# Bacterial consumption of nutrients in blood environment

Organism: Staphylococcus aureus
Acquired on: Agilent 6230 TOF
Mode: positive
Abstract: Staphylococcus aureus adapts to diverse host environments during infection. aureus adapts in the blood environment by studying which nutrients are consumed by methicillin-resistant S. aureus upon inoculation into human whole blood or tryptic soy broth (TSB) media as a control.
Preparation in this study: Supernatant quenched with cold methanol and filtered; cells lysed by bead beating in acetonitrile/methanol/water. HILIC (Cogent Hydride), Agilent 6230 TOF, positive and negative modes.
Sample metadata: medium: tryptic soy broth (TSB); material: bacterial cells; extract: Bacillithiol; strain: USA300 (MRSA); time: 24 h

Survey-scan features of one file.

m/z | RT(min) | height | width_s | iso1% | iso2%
604.454 | 0.85 | 5.5e4 | 9 | 43 | -
533.345 | 0.87 | 2.8e5 | 8 | 47 | -
657.372 | 0.87 | 1.9e5 | 8 | 38 | 9
475.304 | 0.87 | 1.3e5 | 8 | - | -
535.359 | 0.87 | 1.2e5 | 8 | 33 | -
521.346 | 0.87 | 9.4e4 | 8 | 35 | 8
504.330 | 0.87 | 8.5e4 | 7 | 36 | -
492.330 | 0.87 | 7.7e4 | 8 | 33 | 7
949.586 | 0.87 | 5.7e4 | 6 | 64 | 21
546.342 | 0.88 | 1.7e5 | 7 | - | -
669.373 | 0.88 | 1.2e5 | 7 | 39 | 9
545.346 | 0.88 | 6.0e4 | 7 | - | -
405.252 | 0.97 | 3.2e5 | 6 | - | -
880.546 | 0.97 | 2.4e5 | 5 | 63 | 19
539.324 | 0.97 | 1.0e5 | 6 | 51 | 15
892.546 | 0.97 | 7.5e4 | 4 | 82 | -
696.486 | 0.97 | 5.7e4 | 6 | 46 | -
406.261 | 0.98 | 7.4e6 | 5 | 34 | 6
894.560 | 0.98 | 2.2e6 | 4 | 64 | 22
1042.551 | 0.98 | 4.1e5 | 4 | 68 | 24
936.520 | 0.98 | 4.0e5 | 4 | 66 | 23
588.330 | 0.98 | 3.3e5 | 4 | 38 | 10
422.255 | 0.98 | 3.2e5 | 4 | 32 | 5
447.287 | 0.98 | 3.0e5 | 4 | 37 | -
464.303 | 0.98 | 2.5e5 | 5 | 37 | -
524.338 | 0.98 | 2.1e5 | 5 | 41 | -
531.282 | 0.98 | 1.7e5 | 5 | 34 | -
1084.697 | 0.98 | 1.2e5 | 5 | 74 | 52
618.469 | 0.98 | 1.2e5 | 5 | 44 | -
420.276 | 0.98 | 7.5e4 | 4 | - | -
637.313 | 0.98 | 6.4e4 | 4 | - | -
489.320 | 1.00 | 3.8e5 | 5 | 32 | 7
436.241 | 1.00 | 1.8e5 | 5 | - | -
371.323 | 1.00 | 1.4e5 | 4 | 26 | -
547.358 | 1.00 | 1.4e5 | 12 | - | -
878.564 | 1.00 | 1.1e5 | 4 | - | -
549.364 | 1.00 | 9.1e4 | 6 | 32 | 13
553.265 | 1.00 | 6.4e4 | 4 | - | -
371.109 | 1.00 | 6.3e4 | 5 | - | -
523.331 | 1.00 | 5.6e4 | 5 | - | -
1068.698 | 1.02 | 7.5e6 | 5 | 81 | 34
469.321 | 1.02 | 2.3e5 | 4 | 26 | -
950.621 | 1.02 | 1.8e5 | 5 | 68 | -
357.340 | 1.02 | 1.7e5 | 3 | 26 | -
574.325 | 1.02 | 1.7e5 | 4 | 40 | -
432.309 | 1.02 | 1.4e5 | 4 | 36 | -
1067.689 | 1.02 | 1.3e5 | 5 | - | -
1151.755 | 1.02 | 1.0e5 | 4 | 81 | 33
579.281 | 1.02 | 9.9e4 | 4 | - | -
1173.737 | 1.02 | 9.4e4 | 4 | 79 | -
288.182 | 1.02 | 9.3e4 | 4 | - | -
680.484 | 1.03 | 5.9e5 | 8 | 47 | 12
726.466 | 1.03 | 3.3e5 | 12 | 49 | 13
743.481 | 1.03 | 2.9e5 | 13 | 50 | 16
685.440 | 1.03 | 2.9e5 | 13 | 47 | 12
279.166 | 1.03 | 2.9e5 | 5 | - | -
631.147 | 1.03 | 1.1e5 | 3 | - | -
783.500 | 1.03 | 8.3e4 | 5 | 51 | -
363.219 | 1.03 | 5.7e4 | 4 | - | -
250.125 | 1.05 | 6.1e6 | 5 | 15 | 2
663.459 | 1.05 | 4.0e6 | 7 | 46 | 12
912.567 | 1.05 | 2.5e6 | 4 | 61 | 21
721.499 | 1.05 | 7.8e5 | 7 | 56 | -
723.514 | 1.05 | 6.2e5 | 7 | 42 | 11
266.156 | 1.05 | 5.1e5 | 5 | - | -
792.608 | 1.05 | 5.0e5 | 13 | 56 | 16
709.500 | 1.05 | 4.9e5 | 7 | 46 | 12
736.546 | 1.05 | 2.2e5 | 14 | 54 | 16
928.597 | 1.05 | 1.8e5 | 4 | - | -
764.572 | 1.05 | 1.1e5 | 13 | 53 | 15
199.176 | 1.05 | 1.1e5 | 7 | 14 | -
609.165 | 1.05 | 7.3e4 | 4 | - | -
170.059 | 1.05 | 7.1e4 | 5 | - | -
706.498 | 1.05 | 6.8e4 | 8 | 51 | -
997.578 | 1.05 | 6.7e4 | 5 | 72 | -
704.483 | 1.05 | 6.7e4 | 7 | 57 | -
439.311 | 1.05 | 5.9e4 | 4 | - | -
763.521 | 1.05 | 5.8e4 | 11 | - | -
1000.786 | 1.07 | 4.2e5 | 5 | 70 | 26
393.293 | 1.07 | 4.0e5 | 5 | 26 | -
1060.686 | 1.07 | 3.7e5 | 4 | 72 | 25
845.526 | 1.07 | 3.1e5 | 6 | - | -
398.249 | 1.07 | 2.5e5 | 5 | 36 | -
376.267 | 1.07 | 2.1e5 | 5 | - | -
929.611 | 1.07 | 2.1e5 | 5 | - | -
422.309 | 1.07 | 2.0e5 | 5 | 30 | -
436.326 | 1.07 | 1.2e5 | 4 | - | -
625.376 | 1.07 | 1.1e5 | 4 | - | -
944.723 | 1.07 | 9.5e4 | 5 | 68 | 52
1038.707 | 1.07 | 7.9e4 | 4 | 77 | -
505.417 | 1.07 | 5.6e4 | 5 | - | -
310.317 | 1.07 | 5.4e4 | 5 | - | -
338.349 | 1.08 | 9.6e5 | 6 | 24 | 4
223.101 | 1.08 | 4.4e5 | 4 | - | -
282.285 | 1.08 | 2.2e5 | 6 | - | -
477.452 | 1.08 | 1.2e5 | 7 | 38 | -
217.185 | 1.08 | 8.5e4 | 5 | - | -
415.219 | 1.10 | 2.5e6 | 4 | 27 | 5
432.246 | 1.10 | 2.1e6 | 5 | 27 | 5
1099.638 | 1.10 | 6.4e5 | 5 | 74 | 27
851.399 | 1.10 | 4.6e5 | 4 | 52 | 16
1094.681 | 1.10 | 3.6e5 | 6 | 73 | 26
847.451 | 1.10 | 1.7e5 | 4 | 32 | -
399.314 | 1.10 | 1.0e5 | 9 | - | -
336.331 | 1.10 | 7.6e4 | 4 | - | -
211.173 | 1.10 | 6.9e4 | 8 | - | -
319.290 | 1.10 | 5.9e4 | 5 | - | -
437.201 | 1.12 | 9.5e5 | 5 | 26 | 5
327.256 | 1.12 | 1.6e5 | 6 | - | -
195.107 | 1.12 | 9.4e4 | 6 | - | -
488.309 | 1.12 | 8.2e4 | 6 | - | -
535.262 | 1.12 | 7.9e4 | 5 | 32 | -
544.369 | 1.12 | 6.2e4 | 5 | - | -
989.695 | 1.12 | 6.0e4 | 4 | 65 | -
377.331 | 1.12 | 5.5e4 | 7 | - | -
385.298 | 1.13 | 1.8e5 | 5 | - | -
165.051 | 1.13 | 1.4e5 | 4 | - | -
363.317 | 1.13 | 1.1e5 | 5 | - | -
447.136 | 1.13 | 6.3e4 | 4 | - | -
155.109 | 1.13 | 5.5e4 | 5 | - | -
158.156 | 1.15 | 4.3e5 | 5 | - | -
371.284 | 1.15 | 3.5e5 | 4 | - | -
349.302 | 1.15 | 2.3e5 | 4 | - | -
429.325 | 1.15 | 2.0e5 | 5 | 25 | -
139.111 | 1.15 | 1.5e5 | 4 | - | -
216.200 | 1.15 | 1.4e5 | 5 | - | -
199.183 | 1.15 | 1.3e5 | 4 | - | -
443.338 | 1.15 | 1.1e5 | 7 | 32 | -
366.328 | 1.15 | 8.7e4 | 4 | - | -
407.343 | 1.15 | 7.7e4 | 5 | - | -
175.102 | 1.15 | 6.7e4 | 4 | - | -
75.080 | 1.15 | 5.9e4 | 25 | - | -
340.233 | 1.15 | 5.6e4 | 6 | - | -
119.106 | 1.17 | 8.9e5 | 25 | - | -
105.091 | 1.17 | 4.3e5 | 25 | - | -
357.268 | 1.17 | 2.1e5 | 4 | - | -
172.173 | 1.17 | 1.9e5 | 5 | - | -
545.514 | 1.17 | 1.4e5 | 9 | 41 | 10
513.143 | 1.17 | 1.4e5 | 4 | - | -
393.327 | 1.17 | 1.2e5 | 4 | - | -
228.201 | 1.17 | 1.1e5 | 5 | - | -
335.286 | 1.17 | 1.1e5 | 4 | - | -
89.060 | 1.17 | 1.1e5 | 25 | - | -
307.254 | 1.17 | 8.0e4 | 4 | - | -
275.263 | 1.17 | 6.1e4 | 8 | - | -
487.365 | 1.17 | 5.7e4 | 7 | - | -
249.212 | 1.18 | 4.3e5 | 5 | - | -
415.310 | 1.18 | 3.9e5 | 4 | 23 | -
271.194 | 1.18 | 3.6e5 | 5 | - | -
84.081 | 1.18 | 2.7e5 | 26 | 7 | -
75.044 | 1.18 | 1.5e5 | 25 | - | -
191.168 | 1.18 | 1.3e5 | 4 | - | -
410.354 | 1.18 | 1.2e5 | 4 | - | -
473.351 | 1.18 | 1.2e5 | 5 | 26 | -
147.104 | 1.18 | 1.1e5 | 26 | - | -
102.124 | 1.18 | 9.3e4 | 7 | - | -
167.146 | 1.18 | 8.4e4 | 5 | - | -
266.238 | 1.18 | 8.3e4 | 4 | - | -
122.057 | 1.20 | 4.9e5 | 18 | - | -
130.159 | 1.20 | 4.7e5 | 16 | 9 | -
105.042 | 1.20 | 3.6e5 | 16 | - | -
401.294 | 1.20 | 2.6e5 | 3 | - | -
64.016 | 1.20 | 2.2e5 | 16 | - | -
81.031 | 1.20 | 1.9e5 | 16 | - | -
139.074 | 1.20 | 1.6e5 | 16 | - | -
133.087 | 1.20 | 1.3e5 | 26 | - | -
396.340 | 1.20 | 1.0e5 | 4 | - | -
204.129 | 1.20 | 7.0e4 | 4 | - | -
403.240 | 1.20 | 6.1e4 | 5 | - | -
110.097 | 1.20 | 5.5e4 | 4 | - | -
459.336 | 1.22 | 2.6e5 | 5 | - | -
212.097 | 1.22 | 1.8e5 | 5 | - | -
224.109 | 1.22 | 1.5e5 | 14 | 13 | -
365.158 | 1.22 | 1.2e5 | 10 | - | -
454.381 | 1.22 | 1.1e5 | 4 | - | -
517.376 | 1.22 | 7.4e4 | 4 | - | -
243.143 | 1.22 | 6.0e4 | 17 | - | -
345.197 | 1.22 | 5.8e4 | 7 | - | -
145.124 | 1.23 | 4.5e5 | 5 | - | -
127.112 | 1.23 | 3.3e5 | 6 | - | -
174.116 | 1.23 | 2.1e5 | 4 | - | -
445.320 | 1.23 | 1.4e5 | 3 | - | -
177.151 | 1.23 | 8.0e4 | 7 | - | -
503.361 | 1.25 | 1.4e5 | 4 | - | -
498.405 | 1.25 | 1.2e5 | 4 | - | -
136.077 | 1.25 | 1.1e5 | 4 | - | -
901.586 | 1.25 | 9.3e4 | 5 | 50 | -
194.122 | 1.25 | 8.1e4 | 8 | - | -
192.074 | 1.25 | 6.7e4 | 4 | - | -
175.106 | 1.25 | 6.4e4 | 4 | - | -
113.096 | 1.27 | 7.5e5 | 5 | - | -
109.101 | 1.27 | 3.0e5 | 5 | 11 | -
163.135 | 1.27 | 2.2e5 | 5 | - | -
915.601 | 1.27 | 1.7e5 | 5 | 51 | 17
260.120 | 1.27 | 1.3e5 | 4 | - | -
489.345 | 1.27 | 8.5e4 | 4 | - | -
910.645 | 1.27 | 8.4e4 | 5 | 54 | -
185.157 | 1.27 | 7.3e4 | 4 | - | -
207.164 | 1.28 | 4.7e5 | 3 | - | -
229.146 | 1.28 | 4.4e5 | 4 | - | -
505.341 | 1.28 | 4.2e5 | 3 | 26 | 6
483.360 | 1.28 | 3.5e5 | 3 | - | -
500.386 | 1.28 | 2.2e5 | 3 | 26 | -
563.382 | 1.28 | 2.1e5 | 3 | 29 | 8
224.191 | 1.28 | 1.9e5 | 4 | 12 | -
541.401 | 1.28 | 1.8e5 | 4 | - | -
220.087 | 1.28 | 1.5e5 | 3 | - | -
558.427 | 1.28 | 1.2e5 | 3 | - | -
929.616 | 1.28 | 8.8e4 | 7 | 53 | 19
621.424 | 1.28 | 8.5e4 | 3 | - | -
190.108 | 1.28 | 7.2e4 | 17 | - | -
116.106 | 1.28 | 6.6e4 | 10 | - | -
599.442 | 1.28 | 6.0e4 | 3 | - | -
102.091 | 1.30 | 1.1e6 | 7 | 6 | -
160.136 | 1.30 | 4.8e5 | 7 | - | -
447.300 | 1.30 | 4.7e5 | 5 | - | -
425.318 | 1.30 | 3.6e5 | 5 | 24 | -
143.120 | 1.30 | 1.9e5 | 8 | - | -
442.344 | 1.30 | 1.7e5 | 4 | - | -
146.081 | 1.30 | 1.3e5 | 6 | - | -
111.117 | 1.32 | 1.9e6 | 7 | 9 | -
129.128 | 1.32 | 9.4e5 | 6 | - | -
170.157 | 1.32 | 4.8e5 | 7 | 13 | -
187.173 | 1.32 | 3.8e5 | 7 | 13 | -
389.258 | 1.32 | 2.5e5 | 6 | 20 | -
384.303 | 1.32 | 5.7e4 | 6 | - | -
152.145 | 1.32 | 5.7e4 | 6 | - | -
118.049 | 1.35 | 5.9e4 | 15 | - | -
647.464 | 1.38 | 5.3e5 | 8 | 45 | 11
545.514 | 1.38 | 2.8e5 | 8 | 45 | 10
353.128 | 1.47 | 1.7e5 | 12 | 20 | 19
409.191 | 1.47 | 1.1e5 | 12 | 24 | 20
537.541 | 1.47 | 6.1e4 | 11 | 40 | -
297.065 | 1.47 | 6.0e4 | 13 | 14 | 20
384.348 | 1.47 | 5.7e4 | 16 | 30 | -
269.106 | 1.47 | 5.6e4 | 15 | 19 | -
471.279 | 1.50 | 8.9e5 | 4 | 24 | -
493.260 | 1.50 | 2.0e5 | 4 | - | -
132.067 | 1.50 | 1.4e5 | 18 | - | -
513.325 | 1.50 | 1.1e5 | 4 | - | -
499.309 | 1.50 | 9.2e4 | 4 | - | -
910.645 | 1.50 | 7.1e4 | 4 | 52 | -
299.265 | 1.50 | 5.9e4 | 4 | - | -
915.601 | 1.50 | 5.7e4 | 6 | 55 | -
447.300 | 1.52 | 8.6e5 | 4 | - | -
425.319 | 1.52 | 7.1e5 | 4 | 23 | 4
88.076 | 1.52 | 5.9e5 | 4 | - | -
442.344 | 1.52 | 4.5e5 | 4 | 27 | 5
505.341 | 1.52 | 3.0e5 | 4 | 27 | -
384.304 | 1.52 | 2.7e5 | 4 | 23 | -
146.119 | 1.52 | 2.7e5 | 4 | - | -
483.360 | 1.52 | 2.6e5 | 3 | 27 | -
500.385 | 1.52 | 2.3e5 | 3 | 27 | -
202.077 | 1.52 | 1.9e5 | 5 | - | -
69.070 | 1.52 | 1.9e5 | 6 | - | -
924.662 | 1.52 | 8.2e4 | 5 | 54 | -
558.427 | 1.52 | 6.3e4 | 3 | - | -
177.055 | 1.52 | 5.5e4 | 4 | - | -
331.217 | 1.53 | 1.7e6 | 4 | 17 | -
158.084 | 1.53 | 1.1e6 | 5 | 8 | 2
389.259 | 1.53 | 1.0e6 | 3 | 20 | -
273.174 | 1.53 | 8.3e5 | 4 | 13 | -
251.191 | 1.53 | 7.3e5 | 4 | 14 | 3
309.234 | 1.53 | 6.5e5 | 3 | 17 | -
144.067 | 1.53 | 4.9e5 | 4 | - | -
326.261 | 1.53 | 2.0e5 | 4 | - | -
110.096 | 1.53 | 1.3e5 | 4 | - | -
929.616 | 1.53 | 9.8e4 | 7 | 57 | 18
202.109 | 1.53 | 6.0e4 | 7 | - | -
130.051 | 1.55 | 1.0e6 | 4 | 6 | -
188.096 | 1.55 | 7.4e5 | 4 | 11 | -
216.129 | 1.55 | 2.1e5 | 4 | - | -
193.147 | 1.55 | 1.4e5 | 5 | - | -
199.112 | 1.55 | 1.4e5 | 5 | - | -
356.140 | 1.55 | 7.0e4 | 3 | - | -
272.083 | 1.55 | 6.6e4 | 5 | - | -
268.087 | 1.55 | 5.6e4 | 5 | - | -
943.631 | 1.55 | 5.5e4 | 8 | 52 | 19
215.130 | 1.57 | 2.5e5 | 5 | - | -
733.438 | 1.57 | 1.7e5 | 4 | 40 | -
240.091 | 1.57 | 1.5e5 | 10 | - | -
324.124 | 1.57 | 1.3e5 | 5 | - | -
210.082 | 1.57 | 7.4e4 | 4 | - | -
957.647 | 1.57 | 5.9e4 | 9 | 54 | 19
291.104 | 1.57 | 5.9e4 | 4 | - | -
218.108 | 1.58 | 6.0e5 | 5 | 11 | -
186.080 | 1.58 | 1.9e5 | 7 | 10 | -
170.084 | 1.60 | 6.0e6 | 5 | 10 | 1
228.128 | 1.60 | 1.2e5 | 5 | - | -
211.112 | 1.60 | 1.1e5 | 5 | 14 | -
705.407 | 1.60 | 9.7e4 | 4 | 37 | -
308.129 | 1.60 | 8.4e4 | 6 | - | -
225.092 | 1.60 | 7.1e4 | 4 | - | -
339.162 | 1.62 | 4.7e5 | 5 | - | -
340.161 | 1.62 | 1.1e5 | 8 | 21 | -
132.102 | 1.62 | 1.0e5 | 22 | - | -
352.160 | 1.62 | 5.9e4 | 5 | - | -
132.066 | 1.63 | 1.1e5 | 7 | - | -
215.179 | 1.63 | 9.2e4 | 4 | - | -
146.080 | 1.63 | 9.0e4 | 12 | - | -
237.164 | 1.63 | 5.7e4 | 5 | - | -
104.070 | 1.65 | 3.4e5 | 6 | - | -
87.056 | 1.65 | 5.6e4 | 6 | - | -
229.088 | 1.67 | 5.7e5 | 6 | 11 | -
251.070 | 1.67 | 1.0e5 | 5 | - | -
292.098 | 1.67 | 5.6e4 | 5 | - | -
663.361 | 1.68 | 2.9e5 | 6 | 35 | -
302.177 | 1.68 | 1.5e5 | 6 | - | -
658.405 | 1.68 | 6.7e4 | 7 | 36 | -
160.099 | 1.70 | 6.6e4 | 7 | - | -
378.199 | 1.70 | 5.9e4 | 98 | - | -
114.091 | 1.73 | 3.0e5 | 6 | - | -
102.057 | 1.73 | 2.1e5 | 5 | - | -
172.136 | 1.73 | 9.9e4 | 6 | - | -
296.168 | 1.73 | 7.3e4 | 4 | 18 | -
116.070 | 1.75 | 4.3e5 | 6 | - | -
74.060 | 1.75 | 2.0e5 | 6 | - | -
409.180 | 1.75 | 1.8e5 | 12 | 20 | -
157.100 | 1.75 | 6.0e4 | 6 | - | -
326.139 | 1.77 | 5.2e5 | 8 | 15 | -
304.157 | 1.77 | 1.5e5 | 7 | - | -
629.285 | 1.77 | 1.0e5 | 5 | 31 | -
134.082 | 1.78 | 6.1e4 | 24 | - | -
60.045 | 1.83 | 1.3e7 | 21 | 3 | -
118.086 | 1.83 | 7.3e6 | 20 | - | -
101.071 | 1.83 | 1.5e6 | 22 | - | -
119.093 | 1.83 | 4.9e5 | 4 | - | -
120.102 | 1.83 | 2.9e5 | 22 | - | -
342.123 | 1.83 | 2.2e5 | 7 | 15 | -
106.087 | 1.83 | 1.7e5 | 26 | - | -
148.099 | 1.83 | 9.9e4 | 25 | - | -
282.113 | 1.85 | 9.3e4 | 6 | 16 | 8
312.124 | 1.85 | 5.6e4 | 9 | 23 | -
269.115 | 1.88 | 9.1e4 | 9 | - | -
248.119 | 1.90 | 3.3e5 | 7 | 13 | 3
270.105 | 1.90 | 7.8e4 | 5 | - | -
717.471 | 1.90 | 6.6e4 | 33 | 45 | 12
204.091 | 1.92 | 1.1e5 | 10 | - | -
295.108 | 1.92 | 8.6e4 | 10 | - | -
523.478 | 1.92 | 7.4e4 | 42 | 37 | -
211.074 | 1.93 | 2.2e5 | 7 | 10 | -
189.091 | 1.95 | 1.2e5 | 6 | - | -
516.250 | 1.95 | 5.6e4 | 94 | - | -
326.139 | 1.97 | 3.0e5 | 8 | 15 | -
88.075 | 1.97 | 2.5e5 | 9 | - | -
102.089 | 1.97 | 2.3e5 | 5 | 7 | -
133.089 | 1.97 | 7.5e4 | 10 | - | -
304.157 | 1.98 | 7.8e4 | 7 | - | -
270.112 | 1.98 | 6.0e4 | 9 | - | -
129.103 | 1.98 | 5.6e4 | 70 | - | -
86.060 | 2.02 | 9.0e5 | 7 | 5 | -
144.104 | 2.02 | 3.4e5 | 7 | 10 | -
298.120 | 2.02 | 1.8e5 | 7 | 15 | -
268.137 | 2.02 | 1.2e5 | 6 | - | -
127.087 | 2.02 | 1.1e5 | 7 | - | -
173.083 | 2.03 | 1.5e5 | 6 | - | -
239.107 | 2.07 | 2.7e5 | 8 | 11 | -
290.214 | 2.07 | 5.7e4 | 8 | 17 | -
61.040 | 2.08 | 3.9e6 | 7 | 2 | -
119.083 | 2.08 | 3.1e6 | 5 | - | -
243.118 | 2.08 | 5.1e5 | 7 | 9 | -
621.388 | 2.12 | 4.1e5 | 8 | 34 | 7
599.406 | 2.12 | 6.6e4 | 8 | 35 | -
309.124 | 2.15 | 7.0e4 | 9 | 15 | -
100.076 | 2.16 | 3.3e6 | 8 | - | -
158.121 | 2.16 | 8.5e5 | 7 | 9 | -
282.153 | 2.16 | 7.2e5 | 7 | 13 | 3
141.103 | 2.16 | 3.5e5 | 7 | 9 | -
199.149 | 2.16 | 2.5e5 | 7 | 13 | -
160.135 | 2.18 | 1.2e5 | 66 | - | -
276.115 | 2.18 | 9.6e4 | 8 | - | -
146.118 | 2.18 | 8.7e4 | 69 | - | -
217.110 | 2.20 | 4.2e5 | 8 | - | -
195.127 | 2.20 | 6.8e4 | 8 | 12 | -
218.118 | 2.21 | 1.2e5 | 8 | 14 | -
240.101 | 2.23 | 1.6e5 | 9 | - | -
89.061 | 2.23 | 6.6e4 | 91 | - | -
158.084 | 2.25 | 6.5e4 | 6 | - | -
243.140 | 2.30 | 7.2e4 | 50 | 14 | -
117.092 | 2.31 | 3.1e6 | 94 | - | -
147.104 | 2.31 | 7.7e4 | 95 | - | -
394.240 | 2.33 | 6.6e4 | 9 | 23 | -
59.052 | 2.35 | 4.3e6 | 99 | - | -
183.082 | 2.35 | 2.0e6 | 85 | 7 | 1
241.125 | 2.35 | 3.6e5 | 85 | 15 | -
120.103 | 2.35 | 1.9e5 | 90 | - | -
349.146 | 2.35 | 8.0e4 | 107 | 26 | -
102.090 | 2.36 | 2.3e5 | 84 | - | -
229.126 | 2.36 | 6.0e4 | 76 | 19 | -
119.103 | 2.40 | 6.4e5 | 78 | - | -
224.110 | 2.40 | 1.6e5 | 85 | - | -
365.157 | 2.40 | 1.6e5 | 66 | 15 | -
105.089 | 2.41 | 2.7e5 | 93 | - | -
133.088 | 2.41 | 7.7e4 | 74 | - | -
146.064 | 2.43 | 2.9e5 | 8 | - | -
155.049 | 2.43 | 5.9e4 | 84 | 12 | -
261.137 | 2.46 | 8.4e4 | 10 | 15 | -
84.081 | 2.48 | 1.7e5 | 72 | 8 | -
75.044 | 2.48 | 8.7e4 | 95 | - | -
537.505 | 2.48 | 6.5e4 | 52 | - | -
